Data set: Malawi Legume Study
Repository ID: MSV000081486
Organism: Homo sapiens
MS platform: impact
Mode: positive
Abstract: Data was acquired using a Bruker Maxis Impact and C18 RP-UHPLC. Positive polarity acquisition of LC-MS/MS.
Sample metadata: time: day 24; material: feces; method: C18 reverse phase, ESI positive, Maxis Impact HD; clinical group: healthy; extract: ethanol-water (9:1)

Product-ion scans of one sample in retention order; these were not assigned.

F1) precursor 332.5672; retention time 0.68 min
+++ above 30% of base peak: m/z 149.060
++ 5-30%: m/z 105.034,123.057,136.061,150.062
+ below 5%: m/z 89.065,97.026,105.010,215.020,229.027,315.127

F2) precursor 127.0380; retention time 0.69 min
+++ above 30% of base peak: m/z 84.960,127.039
++ 5-30%: m/z 102.972
+ below 5%: m/z 84.045,86.955,97.025,100.051,103.977,111.997,112.945,115.976,116.028

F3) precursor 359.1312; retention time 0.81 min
+++ above 30% of base peak: m/z 83.086
++ 5-30%: m/z 84.090,163.074,180.072,198.078,214.064,272.048,313.038,313.092,338.070,350.024
+ below 5%: m/z 142.004,153.025,164.082,181.087,192.229,215.025,316.007

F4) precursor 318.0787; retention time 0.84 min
+++ above 30% of base peak: m/z 149.060,254.037,272.049,290.061
++ 5-30%: m/z 150.063,170.027,172.044,177.019,188.042,204.006,205.932,213.065,236.027,293.019,295.066,311.029,313.076,318.080

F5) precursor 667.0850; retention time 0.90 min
+++ above 30% of base peak: m/z 622.027
++ 5-30%: m/z 136.061,245.939,331.949,337.115,393.970,540.011,542.068,558.027,623.013,624.032
+ below 5%: m/z 212.914,247.938,457.976,477.970,509.551,603.039,626.190

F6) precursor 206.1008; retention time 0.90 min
+++ above 30% of base peak: m/z 146.062,188.072
++ 5-30%: m/z 84.956,119.069,137.015,143.073,144.083,145.078,145.091,159.093,188.999,189.077,194.106
+ below 5%: m/z 147.063,149.019,170.053

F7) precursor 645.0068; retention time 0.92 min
+++ above 30% of base peak: m/z 645.014
++ 5-30%: m/z 124.987,215.964,278.053,283.730,299.048,299.904,321.174,333.171,341.025,427.467,435.953,441.191,455.081,490.375,574.882,617.078,621.701

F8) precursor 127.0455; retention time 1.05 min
+++ above 30% of base peak: m/z 81.031,84.956,99.022,99.046,113.951,116.000,124.036

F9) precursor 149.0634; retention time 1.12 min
+++ above 30% of base peak: m/z 149.060
++ 5-30%: m/z 105.033
+ below 5%: m/z 77.034,116.000,118.975,122.021,131.065,134.946,137.996,139.119

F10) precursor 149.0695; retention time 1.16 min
+++ above 30% of base peak: m/z 105.035
++ 5-30%: m/z 84.960,88.955,90.978,121.031,122.021,126.980,130.053,131.983,132.003,133.009,140.030,146.029

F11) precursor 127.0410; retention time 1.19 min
+++ above 30% of base peak: m/z 127.039
++ 5-30%: m/z 79.054,84.959,102.971,108.043

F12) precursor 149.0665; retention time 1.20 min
+++ above 30% of base peak: m/z 105.033
++ 5-30%: m/z 84.040,93.070,96.046,106.034,115.042,122.021,130.092,132.099,137.046,140.029

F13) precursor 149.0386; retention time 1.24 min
+++ above 30% of base peak: m/z 105.033,132.005
++ 5-30%: m/z 80.993,88.954,108.988,121.066,123.022,126.033,126.961,135.041,139.986

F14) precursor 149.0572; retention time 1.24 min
+++ above 30% of base peak: m/z 149.059
++ 5-30%: m/z 105.032
+ below 5%: m/z 132.003,136.930,138.041

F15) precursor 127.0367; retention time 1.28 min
+++ above 30% of base peak: m/z 127.039
++ 5-30%: m/z 84.957,103.959
+ below 5%: m/z 81.032,81.070,86.956,102.970,108.043,110.001

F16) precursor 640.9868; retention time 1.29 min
+++ above 30% of base peak: m/z 189.071,211.024,223.072,229.080,242.928,268.935,309.960,334.108,337.102,348.956,450.023,483.398,523.797,569.906,571.030,596.486,602.014,603.026

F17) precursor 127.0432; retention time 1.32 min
+++ above 30% of base peak: m/z 84.961
++ 5-30%: m/z 84.045,85.963,98.071,99.044,102.973,106.991,109.030,113.058,120.975,125.022

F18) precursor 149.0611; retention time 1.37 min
+++ above 30% of base peak: m/z 105.034,149.060
+ below 5%: m/z 95.037,98.018,106.871,124.026

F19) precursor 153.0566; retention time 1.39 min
+++ above 30% of base peak: m/z 107.049
++ 5-30%: m/z 110.070,110.976,125.084,126.019,128.024,140.036,141.035
+ below 5%: m/z 141.960

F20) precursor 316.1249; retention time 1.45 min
+++ above 30% of base peak: m/z 149.060
++ 5-30%: m/z 105.035,150.063

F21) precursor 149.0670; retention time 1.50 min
+++ above 30% of base peak: m/z 105.032
++ 5-30%: m/z 78.998,95.051,106.033,122.020,125.004,130.084,147.038

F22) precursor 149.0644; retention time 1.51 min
+++ above 30% of base peak: m/z 105.032
++ 5-30%: m/z 77.038,80.993,88.011,90.951,104.005,106.037,106.994,121.030,122.019

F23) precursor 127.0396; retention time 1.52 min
+++ above 30% of base peak: m/z 127.037
++ 5-30%: m/z 84.960,102.970,109.023,116.970
+ below 5%: m/z 83.087,103.112,120.980

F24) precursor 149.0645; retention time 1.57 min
+++ above 30% of base peak: m/z 105.034
++ 5-30%: m/z 122.019
+ below 5%: m/z 81.890,99.004

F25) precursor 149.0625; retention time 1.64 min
+++ above 30% of base peak: m/z 149.060
++ 5-30%: m/z 105.033
+ below 5%: m/z 80.994,107.949,130.033,130.065,130.089,132.104

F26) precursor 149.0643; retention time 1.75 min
+++ above 30% of base peak: m/z 149.061
++ 5-30%: m/z 105.034
+ below 5%: m/z 88.953,102.089,104.009,106.032,135.042

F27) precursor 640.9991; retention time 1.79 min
+++ above 30% of base peak: m/z 190.944,209.978,261.011,307.956,311.956,341.807,351.950,357.237,454.863,454.937,492.826,495.095,503.991,522.085,526.933,534.707,602.020,622.023

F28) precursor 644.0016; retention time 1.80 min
+++ above 30% of base peak: m/z 644.010
++ 5-30%: m/z 640.996
+ below 5%: m/z 212.039,227.993,235.028,385.247,451.279,453.994,455.983,482.024,511.169,545.966,561.916,602.020,602.047,641.137,641.501,642.482

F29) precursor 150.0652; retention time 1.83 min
+++ above 30% of base peak: m/z 105.033,150.063
++ 5-30%: m/z 106.030,107.085,119.061,122.020,128.021,132.059,146.035

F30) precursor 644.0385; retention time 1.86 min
+++ above 30% of base peak: m/z 212.991,243.077,259.980,264.930,320.214,325.319,337.108,398.382,432.974,518.010,527.071,573.249,602.018,603.013,640.673,641.004,641.488,642.480

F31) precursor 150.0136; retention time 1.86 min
+++ above 30% of base peak: m/z 105.035,122.021,126.044,130.046,150.014
++ 5-30%: m/z 86.994,88.012,104.004,123.092

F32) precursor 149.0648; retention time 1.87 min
+++ above 30% of base peak: m/z 105.033,122.022,132.006
++ 5-30%: m/z 87.043,97.008,102.016,126.045,144.978

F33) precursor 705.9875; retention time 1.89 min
+++ above 30% of base peak: m/z 644.004
++ 5-30%: m/z 186.047,296.041,337.097,338.110,344.780,373.946,401.236,465.667,476.054,517.920,519.166,589.126,602.019,645.008,677.751,703.960,705.983

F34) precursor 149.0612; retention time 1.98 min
+++ above 30% of base peak: m/z 149.060
++ 5-30%: m/z 105.034,132.003
+ below 5%: m/z 78.997,87.049,125.018,130.991,140.950

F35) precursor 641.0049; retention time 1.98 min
+++ above 30% of base peak: m/z 388.891,445.910,602.018,624.262,641.001
++ 5-30%: m/z 80.946,131.048,218.949,296.169,442.019,455.984,484.477,511.761,516.825,521.042,603.038,624.990,625.183

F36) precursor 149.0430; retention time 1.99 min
+++ above 30% of base peak: m/z 105.032
++ 5-30%: m/z 98.994,106.034,121.102,125.025,130.006,130.083,131.994,136.047

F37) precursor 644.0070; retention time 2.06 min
+++ above 30% of base peak: m/z 644.011
++ 5-30%: m/z 602.014
+ below 5%: m/z 164.056,243.038,305.060,327.971,337.104,386.073,405.220,424.787,446.905,457.025,474.956,538.222,581.971,640.988,641.494,642.008

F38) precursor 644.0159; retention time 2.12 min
+++ above 30% of base peak: m/z 644.011
++ 5-30%: m/z 602.021,641.008,641.519
+ below 5%: m/z 217.082,243.882,256.998,285.059,309.018,334.919,337.106,355.319,422.981,435.032,535.244,540.012,600.514,622.032

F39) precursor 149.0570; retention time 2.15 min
+++ above 30% of base peak: m/z 149.060
++ 5-30%: m/z 105.034,106.036
+ below 5%: m/z 80.992,88.016,105.006,105.068,119.000,128.019,130.052,130.086,139.053

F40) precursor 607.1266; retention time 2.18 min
+++ above 30% of base peak: m/z 337.106,338.110
++ 5-30%: m/z 259.040,335.111,337.059,474.999,600.285
+ below 5%: m/z 123.119,271.051,272.963,287.048,293.011,314.982,318.190,336.926,401.958,474.194,538.471

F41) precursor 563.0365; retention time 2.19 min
+++ above 30% of base peak: m/z 293.013
++ 5-30%: m/z 112.926,160.983,167.043,233.000,250.175,271.041,292.004,293.928,294.015,311.027,330.089,337.105,440.928,476.916,483.427,497.998,504.070

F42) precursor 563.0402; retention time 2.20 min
+++ above 30% of base peak: m/z 293.013
++ 5-30%: m/z 188.171,228.994,250.943,271.037,290.008,294.013,295.020,303.050,311.024,312.855,337.103,407.974,410.966,463.092,479.129,506.864,559.746

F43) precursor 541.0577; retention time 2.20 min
+++ above 30% of base peak: m/z 156.010,271.032
++ 5-30%: m/z 92.049,213.984,220.031,223.103,230.932,245.055,246.258,247.002,272.033,314.218,403.033,412.017,421.392,450.958,482.095,491.493

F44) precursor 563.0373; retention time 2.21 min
+++ above 30% of base peak: m/z 293.012
++ 5-30%: m/z 105.036,156.010,232.061,257.038,271.037,278.903,290.008,294.013,294.040,346.008,363.007,365.017,390.052,410.470,468.110,486.983,498.991

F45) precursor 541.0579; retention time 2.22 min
+++ above 30% of base peak: m/z 271.035,272.035
++ 5-30%: m/z 128.069,156.010,157.015,217.117,263.080,270.809,272.151,273.012,273.038,401.035,456.990,465.498,473.933,487.550,510.077,537.676

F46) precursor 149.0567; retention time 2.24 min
+++ above 30% of base peak: m/z 149.059
++ 5-30%: m/z 105.033,126.998
+ below 5%: m/z 99.005,113.062,130.012,138.026

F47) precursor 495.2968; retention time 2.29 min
+++ above 30% of base peak: m/z 495.301
++ 5-30%: m/z 136.074,182.067,225.085,253.086,256.991,308.124,337.094,343.216,376.397,383.313,406.208,406.761,408.746,415.056,452.248,478.286,492.210

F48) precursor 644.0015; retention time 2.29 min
+++ above 30% of base peak: m/z 644.007
++ 5-30%: m/z 417.103,641.005,642.004
+ below 5%: m/z 194.979,242.079,270.113,301.025,331.138,365.009,455.987,457.096,458.467,542.013,562.046,584.374,602.032,641.522

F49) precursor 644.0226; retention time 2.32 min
+++ above 30% of base peak: m/z 198.988,242.075,265.105,331.167,355.041,383.048,389.359,404.035,455.985,514.532,537.945,542.008,557.151,570.868,577.968,602.025,640.954,640.997

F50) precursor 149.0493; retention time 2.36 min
+++ above 30% of base peak: m/z 105.034
++ 5-30%: m/z 84.958,87.020,88.072,111.077,122.020,132.007,145.070

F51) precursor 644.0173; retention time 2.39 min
+++ above 30% of base peak: m/z 644.011
++ 5-30%: m/z 640.995
+ below 5%: m/z 121.121,151.063,268.977,314.957,329.998,344.919,391.024,430.932,432.461,484.047,494.888,533.073,557.992,602.026,641.499,642.008

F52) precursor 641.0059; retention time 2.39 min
+++ above 30% of base peak: m/z 149.057,173.008,179.005,198.017,261.109,292.139,334.159,338.914,366.152,404.025,451.115,538.452,542.530,547.290,562.627,568.919,622.019,640.998

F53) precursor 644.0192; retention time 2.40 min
+++ above 30% of base peak: m/z 644.010
++ 5-30%: m/z 641.007
+ below 5%: m/z 125.990,136.064,140.068,149.061,221.944,226.953,242.074,245.028,251.990,337.101,493.028,505.379,560.983,563.481,622.016,641.154

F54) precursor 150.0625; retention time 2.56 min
+++ above 30% of base peak: m/z 83.085,96.052,105.032,106.026,106.087,126.996,132.002,132.103,150.065

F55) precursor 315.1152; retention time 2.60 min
+++ above 30% of base peak: m/z 149.060
++ 5-30%: m/z 105.033,150.062
+ below 5%: m/z 106.041,149.023

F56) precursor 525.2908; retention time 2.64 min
+++ above 30% of base peak: m/z 525.292
++ 5-30%: m/z 136.078,159.122,192.015,195.029,216.038,229.112,241.085,244.924,267.027,299.165,317.073,330.989,337.112,379.027,395.260,450.953,523.289

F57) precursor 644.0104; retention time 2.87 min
+++ above 30% of base peak: m/z 602.033,644.016
++ 5-30%: m/z 149.058,170.996,201.007,280.099,310.908,311.949,337.113,360.981,372.954,389.995,457.421,467.047,477.335,568.485,623.023,641.001

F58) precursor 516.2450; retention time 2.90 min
+++ above 30% of base peak: m/z 260.126,261.135,516.243
++ 5-30%: m/z 201.109,259.118,261.106,367.178,386.226,392.162,393.177,396.017,396.122,406.925,464.503,475.046,480.782,487.547,491.903

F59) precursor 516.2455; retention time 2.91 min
+++ above 30% of base peak: m/z 260.127,261.132,392.167,516.249
++ 5-30%: m/z 195.014,199.099,259.119,261.093,262.123,275.896,295.025,352.672,384.194,385.212,393.172,394.187,487.526,488.082

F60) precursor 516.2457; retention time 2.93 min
+++ above 30% of base peak: m/z 260.127,516.245
++ 5-30%: m/z 209.070,236.055,259.121,261.130,384.206,392.171,393.174,452.994,469.109,487.552
+ below 5%: m/z 129.133,188.917,398.047,405.919,443.035,482.234

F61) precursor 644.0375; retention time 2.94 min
+++ above 30% of base peak: m/z 132.995,188.070,224.968,234.129,242.120,261.065,289.989,323.990,444.056,453.992,497.253,518.025,531.031,533.662,547.534,553.905,602.024,631.991

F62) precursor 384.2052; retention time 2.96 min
+++ above 30% of base peak: m/z 260.128,384.203
++ 5-30%: m/z 86.093,120.032,136.061,137.065,191.020,201.115,217.083,259.122,261.132,263.122,277.120,296.997,347.073,362.710,377.193,382.019

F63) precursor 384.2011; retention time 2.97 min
+++ above 30% of base peak: m/z 260.128,261.136,384.199
++ 5-30%: m/z 120.088,135.118,199.085,222.944,227.086,229.051,238.966,244.939,252.060,259.118,283.004,317.833,320.026,331.213,361.019

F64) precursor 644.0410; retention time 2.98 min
+++ above 30% of base peak: m/z 125.041,197.052,355.014,371.981,445.027,488.873,515.729,539.928,543.199,601.068,602.027,613.815,622.037,622.080,640.756,641.005,642.002
++ 5-30%: m/z 328.016

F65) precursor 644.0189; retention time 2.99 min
+++ above 30% of base peak: m/z 644.012
++ 5-30%: m/z 149.059,186.078,189.007,211.150,322.060,331.080,348.017,356.095,365.140,432.989,501.146,540.000,559.466,622.035,640.965,640.996,641.494

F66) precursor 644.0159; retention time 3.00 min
+++ above 30% of base peak: m/z 644.008
++ 5-30%: m/z 156.083,290.956,327.143,393.955,394.078,489.478,500.726,520.018,609.320,622.024,623.021,641.001,641.508
+ below 5%: m/z 363.039,447.117,492.990,603.026

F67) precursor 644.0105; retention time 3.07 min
+++ above 30% of base peak: m/z 644.014
++ 5-30%: m/z 146.121,160.975,262.944,267.926,320.981,331.099,341.244,372.964,500.694,502.175,507.192,516.849,534.846,582.022,601.243,602.019,640.996

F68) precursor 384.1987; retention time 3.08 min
+++ above 30% of base peak: m/z 260.129,261.127
++ 5-30%: m/z 137.078,165.095,171.094,172.126,177.022,201.118,214.067,259.130,260.070,262.141,287.998,301.915,316.119,335.109,361.971,382.131

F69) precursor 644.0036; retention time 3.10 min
+++ above 30% of base peak: m/z 644.012
++ 5-30%: m/z 236.148,602.013,641.005,641.509
+ below 5%: m/z 259.911,260.160,266.979,282.090,296.075,316.062,486.225,523.195,562.029,581.968,622.024,625.213,641.221

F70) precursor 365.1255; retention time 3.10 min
+++ above 30% of base peak: m/z 153.021,163.075,201.077,222.894,231.086,242.959,244.098,258.008,262.105,304.090,304.178,309.963,322.134,339.052,339.213,345.064,356.191,363.242

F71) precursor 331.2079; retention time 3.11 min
+++ above 30% of base peak: m/z 149.060,331.206
++ 5-30%: m/z 150.065,329.195
+ below 5%: m/z 105.025,105.044,106.036,141.090,189.042,220.059,226.890,243.066,254.015,255.103,261.097,310.991,315.036,315.126

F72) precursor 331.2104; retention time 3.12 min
+++ above 30% of base peak: m/z 149.059,331.209
++ 5-30%: m/z 329.193
+ below 5%: m/z 105.033,128.107,135.113,150.059,153.092,169.063,174.093,176.937,187.998,200.177,212.115,229.983,260.012,306.157,313.303

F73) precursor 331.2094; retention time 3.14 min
+++ above 30% of base peak: m/z 149.059,331.209
++ 5-30%: m/z 329.195
+ below 5%: m/z 97.064,99.080,105.032,123.052,150.062,185.108,210.080,241.199,286.087,290.153,308.888,329.158

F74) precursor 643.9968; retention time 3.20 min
+++ above 30% of base peak: m/z 644.005
++ 5-30%: m/z 262.827,316.912,337.100,410.001,421.948,438.888,464.921,483.882,499.990,515.499,530.083,543.542,602.000,602.957,637.998,641.020,641.496
